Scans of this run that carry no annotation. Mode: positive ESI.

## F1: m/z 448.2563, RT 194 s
#,ProductMz,INTENSITY
1,109.1007,38
2,113.0554,28
3,137.0943,147
4,138.0977,22
5,165.0899,188
6,166.0923,38
7,183.1037,21
8,225.1141,40
9,227.1271,1000
10,228.1319,107
11,286.2007,411
12,287.2024,77
13,389.1809,134
14,448.2541,355

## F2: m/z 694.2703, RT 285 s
#,ProductMz,INTENSITY
1,85.0266,128
2,109.1003,62
3,121.0978,68
4,127.0385,124
5,129.0529,95
6,145.0467,121
7,147.0632,93
8,147.1184,67
9,149.1295,92
10,215.1761,69
11,231.0509,55
12,237.0282,113
13,261.0263,210
14,271.2389,135
15,279.0381,876
16,280.0420,71
17,321.0467,172
18,333.0519,137
19,335.0608,153
20,347.0309,57
21,389.0379,106
22,393.0707,307
23,408.0581,56
24,425.0660,55
25,483.1012,251
26,629.1250,1000
27,630.1255,229
28,631.1358,64

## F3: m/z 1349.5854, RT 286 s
#,ProductMz,INTENSITY
1,105.0181,218
2,127.0384,185
3,129.0538,150
4,145.0486,389
5,147.0639,291
6,163.0587,90
7,213.0385,154
8,231.0487,462
9,237.0765,83
10,249.0600,1000
11,250.0636,83
12,255.0857,110
13,271.2409,251
14,273.0970,145
15,309.1180,343
16,315.1060,85
17,325.1146,68
18,341.0882,88
19,359.0962,286
20,375.0909,93
21,377.1080,201
22,393.1040,163
23,395.1184,524
24,396.1205,80
25,411.1131,434
26,412.1161,70
27,417.3019,74
28,557.1688,76

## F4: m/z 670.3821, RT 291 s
#,ProductMz,INTENSITY
1,113.0598,51
2,406.3356,37
3,540.0135,58
4,622.0286,1000
5,623.0275,207
6,624.0309,72
7,626.3828,58
8,670.3782,131

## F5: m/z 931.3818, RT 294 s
#,ProductMz,INTENSITY
1,105.0168,38
2,145.0481,63
3,231.0461,39
4,232.0525,31
5,249.0606,80
6,451.1056,25
7,567.1547,79
8,569.1662,170
9,570.1780,74
10,595.1483,85
11,611.1440,90
12,612.1582,30
13,613.1579,436
14,614.1636,106
15,615.1651,33
16,869.3818,28
17,887.3850,103
18,888.3907,71
19,931.3778,1000

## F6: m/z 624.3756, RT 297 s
#,ProductMz,INTENSITY
1,477.9890,40
2,540.0060,104
3,558.0156,39
4,622.0288,1000

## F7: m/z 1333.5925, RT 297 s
#,ProductMz,INTENSITY
1,105.0173,212
2,111.0432,85
3,127.0381,209
4,129.0535,137
5,145.0486,336
6,147.0645,283
7,189.0388,99
8,213.0391,221
9,231.0491,478
10,237.0755,138
11,239.0913,77
12,249.0599,1000
13,250.0629,95
14,255.0858,179
15,271.2411,106
16,273.0958,168
17,293.1216,263
18,309.1177,229
19,315.1069,137
20,341.0860,199
21,359.0971,496
22,360.0994,90
23,377.1076,338
24,393.1022,141
25,395.1176,781
26,396.1215,124
27,411.1132,333
28,557.1691,94

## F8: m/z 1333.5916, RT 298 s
#,ProductMz,INTENSITY
1,85.0278,89
2,105.0169,243
3,111.0440,108
4,127.0382,157
5,129.0533,171
6,145.0480,414
7,147.0634,273
8,189.0366,76
9,213.0382,217
10,231.0485,504
11,237.0736,170
12,249.0596,1000
13,250.0655,91
14,255.0859,244
15,271.2387,163
16,273.0989,174
17,275.1116,76
18,293.1223,351
19,309.1166,204
20,315.1082,194
21,341.0847,264
22,359.0972,381
23,377.1070,373
24,393.1020,158
25,395.1193,847
26,396.1223,122
27,411.1127,347
28,557.1733,113

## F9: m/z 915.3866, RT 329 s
#,ProductMz,INTENSITY
1,85.0275,27
2,105.0178,30
3,127.0373,48
4,145.0439,46
5,231.0505,40
6,232.0519,23
7,249.0586,49
8,250.0644,45
9,304.2370,24
10,551.1608,78
11,567.1560,141
12,568.1583,37
13,569.1707,335
14,570.1801,63
15,571.1761,45
16,595.1495,78
17,596.1412,25
18,611.1491,127
19,612.1517,33
20,613.1587,700
21,614.1645,100
22,615.1776,32
23,629.1139,28
24,871.3920,151
25,872.4010,64
26,915.3835,1000

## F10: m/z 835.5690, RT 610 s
#,ProductMz,INTENSITY
1,95.0836,23
2,109.1005,56
3,121.1003,28
4,123.1170,28
5,135.1153,32
6,147.1152,44
7,149.1339,41
8,159.1133,27
9,161.1307,23
10,163.1467,32
11,173.1335,38
12,177.1637,25
13,187.1476,23
14,243.2108,36
15,259.2041,53
16,261.1911,31
17,261.2197,154
18,262.2243,23
19,263.2378,31
20,333.2434,42
21,335.2580,1000
22,336.2619,240
23,337.2693,83
24,521.4403,22
25,595.4728,92
26,596.4770,56
27,613.4802,126
28,614.4830,60

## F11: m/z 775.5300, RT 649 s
#,ProductMz,INTENSITY
1,498.3175,44
2,519.2927,88
3,775.5326,1000

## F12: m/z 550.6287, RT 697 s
#,ProductMz,INTENSITY
1,550.6298,1000

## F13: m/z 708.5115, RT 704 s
#,ProductMz,INTENSITY
1,203.0508,45
2,439.2068,93
3,495.2677,673
4,496.2662,251
5,497.2619,59
6,551.3271,930
7,552.2648,50
8,552.3331,381
9,553.3353,64
10,607.3900,776
11,608.3954,439
12,663.4535,1000
13,664.4569,525
14,665.4573,162
15,705.4581,45
16,708.5170,74

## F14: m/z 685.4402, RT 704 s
#,ProductMz,INTENSITY
1,685.3367,55
2,685.4355,1000

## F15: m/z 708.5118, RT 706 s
#,ProductMz,INTENSITY
1,439.2014,109
2,440.2090,26
3,495.2660,592
4,496.2698,185
5,497.2713,34
6,551.3284,952
7,552.3329,347
8,553.3334,60
9,607.3910,1000
10,608.3945,424
11,609.3983,85
12,663.4543,831
13,664.4564,465
14,665.4589,76
15,708.5137,32

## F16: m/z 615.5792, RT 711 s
#,ProductMz,INTENSITY
1,613.3988,50
2,615.5787,1000

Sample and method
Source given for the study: food metagenome
Instrument: maXis
Preparation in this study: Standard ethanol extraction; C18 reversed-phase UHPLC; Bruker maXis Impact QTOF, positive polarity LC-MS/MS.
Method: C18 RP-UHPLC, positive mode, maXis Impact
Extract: ethanol
Material: green pepper
Data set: GFOP - Food - Plate20 fruit/veg
Keywords: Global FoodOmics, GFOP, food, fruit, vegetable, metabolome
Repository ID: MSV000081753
